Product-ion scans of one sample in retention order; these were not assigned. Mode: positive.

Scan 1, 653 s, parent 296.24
strong (>30%): 251.04 278.06
medium (5-30%): 286.55 254.95 276.53 271.09 191.27
weak (<5%): 287.75 282.01

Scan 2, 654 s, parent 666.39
strong (>30%): 650.11 649.16
medium (5-30%): 632.26 473.45 630.80 631.34 278.70 454.10 429.09 411.94

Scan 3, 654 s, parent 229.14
strong (>30%): 229.09
medium (5-30%): 211.02 188.01 146.98 184.07
weak (<5%): 154.95 111.02 208.63 129.02 186.75

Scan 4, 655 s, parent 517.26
strong (>30%): 398.99 510.04 500.44 501.33 449.79 292.16 489.20 396.74 459.64 474.86

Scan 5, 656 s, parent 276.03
strong (>30%): 234.94
medium (5-30%): 258.95 257.19 257.93 266.59 230.19 252.48 214.21 215.96
weak (<5%): 241.01

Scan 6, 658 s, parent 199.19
strong (>30%): 157.91 199.14
medium (5-30%): 181.05 82.91 97.93 83.85 111.00 129.16 108.02 97.10

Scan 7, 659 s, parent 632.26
strong (>30%): 612.81 597.13 574.68 585.23 557.42 583.47
medium (5-30%): 572.78 465.41 595.20 518.12

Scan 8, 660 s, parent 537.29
strong (>30%): 519.17 527.54
medium (5-30%): 333.28 462.00 372.09 491.41 439.41 422.26 495.83 448.76

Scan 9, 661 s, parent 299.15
strong (>30%): 165.02
medium (5-30%): 281.18 129.00 134.97 252.96 263.09

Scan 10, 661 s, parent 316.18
strong (>30%): 298.97
medium (5-30%): 298.13 281.26 242.08 280.39 294.82 307.32

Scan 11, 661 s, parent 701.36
strong (>30%): 701.49
medium (5-30%): 664.96 561.56
weak (<5%): 443.01 684.23 452.97 441.33 657.33 682.78 474.95

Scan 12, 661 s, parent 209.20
strong (>30%): 209.13 126.99
medium (5-30%): 191.05
weak (<5%): 163.08 167.99 200.03

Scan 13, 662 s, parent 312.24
strong (>30%): 295.06 294.20
medium (5-30%): 312.22 270.81 267.03 253.37
weak (<5%): 250.70 241.06 182.95 283.11

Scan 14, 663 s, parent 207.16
strong (>30%): 130.98 189.03 72.92
medium (5-30%): 165.02 149.01 206.97 133.01 161.11 143.01 116.82

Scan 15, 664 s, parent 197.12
strong (>30%): 179.01 135.02
medium (5-30%): 161.03
weak (<5%): 155.84

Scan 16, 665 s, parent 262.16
strong (>30%): 220.05 220.99
medium (5-30%): 245.20 229.94 218.72 217.25 252.78 204.46 226.91 243.74

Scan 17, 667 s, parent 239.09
strong (>30%): 221.11 196.95 179.19 198.05
medium (5-30%): 239.21 203.05 163.11 218.40 177.09 220.15

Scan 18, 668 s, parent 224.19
strong (>30%): 182.90 164.98 177.99
medium (5-30%): 207.00 224.22 206.19 164.18 121.00 200.90 179.13

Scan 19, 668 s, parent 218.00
strong (>30%): 176.77 199.89 155.01 199.05
medium (5-30%): 173.04 217.95 156.05 130.05 129.01 172.14

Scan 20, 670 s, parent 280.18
strong (>30%): 262.97
medium (5-30%): 280.11 150.02 205.97 235.18 238.95 262.08 201.20 224.13
weak (<5%): 168.19

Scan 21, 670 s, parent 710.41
strong (>30%): 694.14
medium (5-30%): 585.07 673.14 366.92 674.85 651.06 692.97 460.31 442.01 689.29

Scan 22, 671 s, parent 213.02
strong (>30%): 195.13 166.91 213.17
medium (5-30%): 171.95 94.02 88.00 119.10 170.18 131.05 194.26

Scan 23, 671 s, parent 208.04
strong (>30%): 166.94 184.81
medium (5-30%): 180.01 189.91 149.11 208.13 187.23 190.94 171.86 166.11

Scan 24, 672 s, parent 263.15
strong (>30%): 245.04 216.97
medium (5-30%): 220.93 187.12
weak (<5%): 234.60

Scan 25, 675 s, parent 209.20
strong (>30%): 128.03 127.02 168.87 189.44
medium (5-30%): 193.03 192.10 154.14 167.88 174.02 151.08

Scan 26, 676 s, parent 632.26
strong (>30%): 614.14 588.18 597.03 317.17 550.31 515.22
medium (5-30%): 599.68 596.06 259.11 388.29

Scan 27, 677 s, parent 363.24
strong (>30%): 291.18 345.08 327.12 309.12

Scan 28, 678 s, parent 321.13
strong (>30%): 321.12 303.19 187.03
medium (5-30%): 156.11 261.19 209.18 304.52 279.89 249.21 260.50

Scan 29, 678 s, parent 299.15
strong (>30%): 164.97 165.97 283.26 281.98
medium (5-30%): 134.99 255.10 135.98 259.09 282.75 128.99

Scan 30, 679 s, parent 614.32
strong (>30%): 479.91 605.30 561.19 250.29 337.35 452.96 596.13
medium (5-30%): 576.15 578.31 417.48

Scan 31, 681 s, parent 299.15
strong (>30%): 164.92
medium (5-30%): 134.99 146.93 128.90 281.08

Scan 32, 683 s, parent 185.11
strong (>30%): 143.86 166.99 185.08
medium (5-30%): 141.01 164.51
weak (<5%): 139.15 143.01

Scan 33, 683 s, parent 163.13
strong (>30%): 107.95 106.98 89.93
medium (5-30%): 88.93 101.99 145.97 101.01

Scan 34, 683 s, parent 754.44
strong (>30%): 737.12
medium (5-30%): 697.20 678.09 485.11 235.15 719.20 221.02 352.96 489.87 323.21

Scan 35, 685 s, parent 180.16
strong (>30%): 163.00 163.99 149.02 139.82
medium (5-30%): 138.98 137.04 134.90 145.04
weak (<5%): 153.13

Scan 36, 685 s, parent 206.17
strong (>30%): 185.11 176.06 163.46 188.89 188.10 178.84 144.00
medium (5-30%): 146.12 100.06 206.31

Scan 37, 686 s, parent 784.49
strong (>30%): 768.22
medium (5-30%): 750.41 749.15 637.43 484.81 739.28 748.48 723.06 486.26
weak (<5%): 373.21

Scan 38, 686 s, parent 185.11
strong (>30%): 168.99 144.95 130.11 141.15 168.02
medium (5-30%): 164.13 157.92 73.77 95.16
weak (<5%): 170.73

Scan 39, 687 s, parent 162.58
strong (>30%): 106.91
medium (5-30%): 88.87 121.88 132.87 100.90
weak (<5%): 145.15

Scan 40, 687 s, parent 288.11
strong (>30%): 279.27 243.19 269.42 247.03 270.10
medium (5-30%): 238.16 252.50 173.97 251.95 206.65

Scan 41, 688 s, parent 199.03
strong (>30%): 199.10 157.84 96.97 82.90 80.94 120.94
medium (5-30%): 107.06 68.92 95.01 113.95

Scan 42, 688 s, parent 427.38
strong (>30%): 268.84 286.98 129.11
medium (5-30%): 409.10 410.15 188.83 381.11 389.01 258.99 364.28

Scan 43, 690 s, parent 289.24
strong (>30%): 271.21 288.98 242.94 247.75
medium (5-30%): 245.76 229.08 272.10 144.99 153.00 226.53

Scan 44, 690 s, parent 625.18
strong (>30%): 317.19 508.60 589.68
medium (5-30%): 578.73 606.45 564.03 485.62 582.87 437.28 616.28

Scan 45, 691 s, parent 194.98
strong (>30%): 153.86
medium (5-30%): 135.04 177.06 194.98
weak (<5%): 137.99

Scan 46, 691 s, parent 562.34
strong (>30%): 545.47 553.92
medium (5-30%): 544.92 544.11 530.79 522.66 429.06 503.23 503.92 553.15

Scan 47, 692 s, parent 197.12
strong (>30%): 179.00 135.01
medium (5-30%): 161.09 155.84 154.96 106.96 176.06
weak (<5%): 137.02 178.29 140.88

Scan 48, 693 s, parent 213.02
strong (>30%): 166.82 195.09
medium (5-30%): 171.93 170.02 119.07 119.89 93.92 213.27 88.06 169.11

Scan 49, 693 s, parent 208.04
strong (>30%): 166.92
medium (5-30%): 187.18 190.09 149.14 191.24 184.86 180.14 208.06
weak (<5%): 151.92 116.96

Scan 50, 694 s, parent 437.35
strong (>30%): 391.94 419.26
medium (5-30%): 401.10 391.25 428.57 380.90 363.16 327.32 420.17
weak (<5%): 365.44

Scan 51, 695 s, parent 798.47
strong (>30%): 781.19 473.30 761.96
medium (5-30%): 279.16 762.83 353.39 309.32 619.85 543.01 396.90

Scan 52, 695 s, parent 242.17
strong (>30%): 224.01 197.13 242.04 200.95
medium (5-30%): 196.11 123.00 225.06 207.05 200.02 206.07

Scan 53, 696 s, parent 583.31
strong (>30%): 565.17 573.06
medium (5-30%): 496.99 417.92 563.43 347.31 552.73 319.12 311.31 324.95

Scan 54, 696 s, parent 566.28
strong (>30%): 490.75 491.29 548.05
medium (5-30%): 472.97 548.78 428.87 494.07 557.83 530.44 184.04

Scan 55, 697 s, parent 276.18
strong (>30%): 234.91 258.97
medium (5-30%): 234.34 215.23 86.10 264.52 258.07 209.23 212.84
weak (<5%): 161.33

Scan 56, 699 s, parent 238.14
strong (>30%): 193.05 220.02 238.09 175.09 196.82
medium (5-30%): 220.95 206.10 194.19 191.98 180.23

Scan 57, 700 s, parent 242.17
strong (>30%): 198.19 224.99
medium (5-30%): 126.87 208.33 201.98 221.11 196.90 225.95 241.97 222.41

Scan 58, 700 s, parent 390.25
strong (>30%): 337.05 354.98 372.27 227.13 344.13 358.27 380.89 224.24 381.67 244.81

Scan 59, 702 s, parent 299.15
strong (>30%): 165.10 281.24 134.90
medium (5-30%): 128.95 146.91 257.03 262.87 173.05
weak (<5%): 280.54 257.98

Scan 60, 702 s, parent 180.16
strong (>30%): 159.09 167.74
medium (5-30%): 168.43 161.96 163.02 180.01 136.17

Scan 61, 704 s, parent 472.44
strong (>30%): 427.06 454.99 359.20
medium (5-30%): 313.21 243.14 454.15 340.99 338.54 218.33 393.04

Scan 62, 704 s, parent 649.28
strong (>30%): 640.06 614.60 590.67
medium (5-30%): 594.50 420.87 630.87 561.99 518.67 602.78

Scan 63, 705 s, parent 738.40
strong (>30%): 649.13
medium (5-30%): 617.80 700.97 720.27 549.94 422.28 436.31 590.78 421.06 620.76

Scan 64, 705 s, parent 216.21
strong (>30%): 197.85 215.97 174.94
medium (5-30%): 198.99 173.62 201.08 195.26 170.86 168.02 169.75

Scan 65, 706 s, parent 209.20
strong (>30%): 209.13 127.09 191.00
medium (5-30%): 167.88 163.00 148.96 151.20
weak (<5%): 189.15 139.11 179.03

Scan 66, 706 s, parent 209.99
strong (>30%): 127.11 168.89
medium (5-30%): 210.22 173.84 192.05 154.11 194.20 128.09 164.97 191.10

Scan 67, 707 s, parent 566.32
strong (>30%): 548.29 549.41
medium (5-30%): 334.59 440.36 524.09 183.99 390.70 455.32 491.90 400.95

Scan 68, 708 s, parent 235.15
strong (>30%): 179.05 101.05 193.95
medium (5-30%): 217.92 217.13 235.11 189.14 122.86
weak (<5%): 145.10

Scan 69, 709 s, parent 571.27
strong (>30%): 529.20 501.17 552.31 401.22
medium (5-30%): 541.27 429.24 553.32 502.23 409.28 367.18

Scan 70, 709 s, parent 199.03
strong (>30%): 199.14 157.95 82.95 96.98 80.92 94.97 68.94 120.97 106.94 110.95

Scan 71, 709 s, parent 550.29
strong (>30%): 541.55 449.33 531.90 513.28 540.77 390.25 400.13
medium (5-30%): 320.12 489.01 452.18

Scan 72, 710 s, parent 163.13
strong (>30%): 107.05 107.90 143.05 88.90 146.92
medium (5-30%): 90.05 94.06 146.03 127.89 135.91

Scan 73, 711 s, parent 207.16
strong (>30%): 189.00 165.00 131.04 134.98 147.19 160.82 72.90
medium (5-30%): 165.53 189.63 207.03

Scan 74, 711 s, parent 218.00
strong (>30%): 176.91 218.07 197.57
medium (5-30%): 201.09 198.91 205.63 176.12 175.36 185.87 171.78

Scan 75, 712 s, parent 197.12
strong (>30%): 179.01 135.00
medium (5-30%): 161.02

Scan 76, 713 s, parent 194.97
strong (>30%): 153.87
medium (5-30%): 134.86 177.00 138.00 133.08
weak (<5%): 194.88

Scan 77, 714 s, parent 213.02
strong (>30%): 167.00 195.03 171.95
medium (5-30%): 119.04 87.86 194.36 213.07 196.30 184.78 176.99

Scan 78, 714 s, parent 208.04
strong (>30%): 166.81
medium (5-30%): 184.90 187.69 190.04 207.95 166.29 193.16 149.00 191.05 132.06

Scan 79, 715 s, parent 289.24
strong (>30%): 271.07
medium (5-30%): 247.94 245.15 242.97 280.05 261.22 145.00 194.31 207.14 246.52

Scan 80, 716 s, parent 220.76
strong (>30%): 203.00 221.09
medium (5-30%): 178.98 164.11 177.08 212.14 178.10 175.06 202.23 199.22

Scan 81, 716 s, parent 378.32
strong (>30%): 361.01 145.05 288.90
medium (5-30%): 332.47 325.16 336.80 216.91 354.84 224.82 316.23

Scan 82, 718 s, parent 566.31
strong (>30%): 548.26 530.31 184.02 490.14
medium (5-30%): 512.35 472.15 547.69 494.43 449.89 549.11

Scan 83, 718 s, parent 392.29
strong (>30%): 148.95 149.88
medium (5-30%): 280.00 166.94 279.05 168.03 374.07 261.61

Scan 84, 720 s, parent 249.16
strong (>30%): 203.99 230.98
medium (5-30%): 185.97 193.05 207.02 213.16 249.16 207.94 189.16
weak (<5%): 187.12

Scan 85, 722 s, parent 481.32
strong (>30%): 472.68
medium (5-30%): 473.37 449.96 463.22 471.98 420.10 450.73 302.10 319.39 258.82

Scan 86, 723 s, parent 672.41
strong (>30%): 655.32 600.61
medium (5-30%): 663.82 654.28 608.14 610.89 206.15 626.41 614.96 457.88

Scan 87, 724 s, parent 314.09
strong (>30%): 272.83 267.97 148.99 192.00 296.28
medium (5-30%): 283.70 295.60 269.00 267.37 314.20

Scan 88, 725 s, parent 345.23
strong (>30%): 291.16 327.05
medium (5-30%): 309.24 287.31 229.02 273.24

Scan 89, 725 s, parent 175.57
strong (>30%): 154.51 132.98 155.10 163.37 133.97 157.09 164.07
medium (5-30%): 166.08 148.09 130.31

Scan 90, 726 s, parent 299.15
strong (>30%): 164.90 280.99
medium (5-30%): 135.05 147.01 262.93 128.99
weak (<5%): 266.93 290.59

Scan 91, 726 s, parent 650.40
strong (>30%): 633.30
medium (5-30%): 604.43 501.38 641.86 598.28 633.96 632.66 434.98 603.91 632.12

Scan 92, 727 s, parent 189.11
strong (>30%): 147.85 171.04
medium (5-30%): 177.15 168.08 165.87 161.14 77.00 127.12 168.70 189.23

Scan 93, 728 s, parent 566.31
strong (>30%): 549.34 548.18 450.04 530.27 184.06 531.30
medium (5-30%): 451.31 513.30 550.08 490.44

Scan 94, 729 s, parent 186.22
strong (>30%): 186.14
medium (5-30%): 73.95 144.85 130.13
weak (<5%): 167.95 176.74 169.05 174.16 70.87 165.51

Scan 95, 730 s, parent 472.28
strong (>30%): 220.97 243.03 176.95 199.05 450.25 428.23
medium (5-30%): 397.16 264.66 427.18 309.32

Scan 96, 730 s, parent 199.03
strong (>30%): 199.19 157.95 96.93 82.98 80.94 110.95 107.02 94.99 113.95 121.10

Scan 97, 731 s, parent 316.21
strong (>30%): 280.96 210.86 263.00 245.17
medium (5-30%): 298.78 170.97 271.05 298.00 227.13
weak (<5%): 288.28

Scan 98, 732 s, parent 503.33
strong (>30%): 494.70
medium (5-30%): 480.56 472.42 484.91 441.62 443.20 353.50 493.74 309.04
weak (<5%): 457.16

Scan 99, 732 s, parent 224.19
strong (>30%): 207.10 182.95 164.95
medium (5-30%): 178.03 224.10 179.17 93.03 182.13 120.96 203.34

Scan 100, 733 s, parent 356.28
strong (>30%): 123.11 154.04
medium (5-30%): 185.09 337.88 333.96 315.09 356.40 338.93 116.16 229.47

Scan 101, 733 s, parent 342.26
strong (>30%): 139.97 123.14
medium (5-30%): 185.18 324.00 307.05

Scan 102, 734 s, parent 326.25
strong (>30%): 309.19 270.19 307.96 269.08
medium (5-30%): 308.57 281.24 279.97 250.84 268.19 291.05

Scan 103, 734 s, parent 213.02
strong (>30%): 166.87 195.05
medium (5-30%): 171.90 87.95 212.99 169.01 106.91 191.86 163.11 171.11

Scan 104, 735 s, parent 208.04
strong (>30%): 166.88
medium (5-30%): 184.96 148.97 189.96 150.98 187.42 208.03 164.11 145.79
weak (<5%): 195.87

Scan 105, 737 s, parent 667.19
strong (>30%): 597.07 635.14
medium (5-30%): 569.25 333.19 617.02
weak (<5%): 648.85 291.14

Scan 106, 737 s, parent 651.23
strong (>30%): 553.19 632.90 633.88 615.03
medium (5-30%): 642.58 571.30 399.85 552.28 612.84 592.67

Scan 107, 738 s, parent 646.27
strong (>30%): 611.00 611.70 629.11 593.14 575.66 638.93
medium (5-30%): 588.98 557.81 428.83 513.45

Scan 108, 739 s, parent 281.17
strong (>30%): 263.07 245.07
medium (5-30%): 227.13 236.00 235.09 265.24 221.20
weak (<5%): 199.18

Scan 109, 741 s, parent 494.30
strong (>30%): 220.94 243.03 199.13 265.11 177.11
medium (5-30%): 450.22 155.11 309.03 472.32 477.33

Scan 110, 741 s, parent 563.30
strong (>30%): 545.35 544.52 517.13 445.15 527.26 526.58 553.63 465.34
medium (5-30%): 546.21 516.53

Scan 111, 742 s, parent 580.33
strong (>30%): 563.01
medium (5-30%): 514.31 428.85 364.72 296.45 407.08 499.01 321.06 433.83 526.28

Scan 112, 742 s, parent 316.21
strong (>30%): 281.85 264.04 211.91
medium (5-30%): 246.13 211.13 210.59 299.32 228.11 281.30 171.83

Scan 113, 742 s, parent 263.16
strong (>30%): 245.06
medium (5-30%): 227.08 221.14 217.01 209.06 199.06 163.04 161.03
weak (<5%): 185.21 147.10

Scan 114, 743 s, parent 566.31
strong (>30%): 548.31 530.20 450.19
medium (5-30%): 184.05 432.48 512.36 548.93

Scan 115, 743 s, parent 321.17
strong (>30%): 303.08 279.14
medium (5-30%): 321.19 192.93 233.14 156.03 285.30 261.07 239.05

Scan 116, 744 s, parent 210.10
strong (>30%): 127.01 168.93 210.16
medium (5-30%): 194.11 192.09 168.31 192.99 182.14 197.98 189.25

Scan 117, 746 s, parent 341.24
strong (>30%): 323.22 171.08
medium (5-30%): 154.06 305.17 324.10
weak (<5%): 170.03 188.02 306.19

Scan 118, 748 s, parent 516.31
strong (>30%): 221.12 176.97 264.92 199.13 243.00
medium (5-30%): 484.98 155.15 472.10 309.11 450.71

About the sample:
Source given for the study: sea water
MS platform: TSQ Vantage (Thermo Scientific)
Sample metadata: material: surface seawater; setting: coastal bay, surface water; method: reverse phase LC, TSQ Vantage SRM, ESI
Dataset: MetaboLights MTBLS293 - GNPS Metabolites from surface seawater collected in Narragansett Bay
Accession: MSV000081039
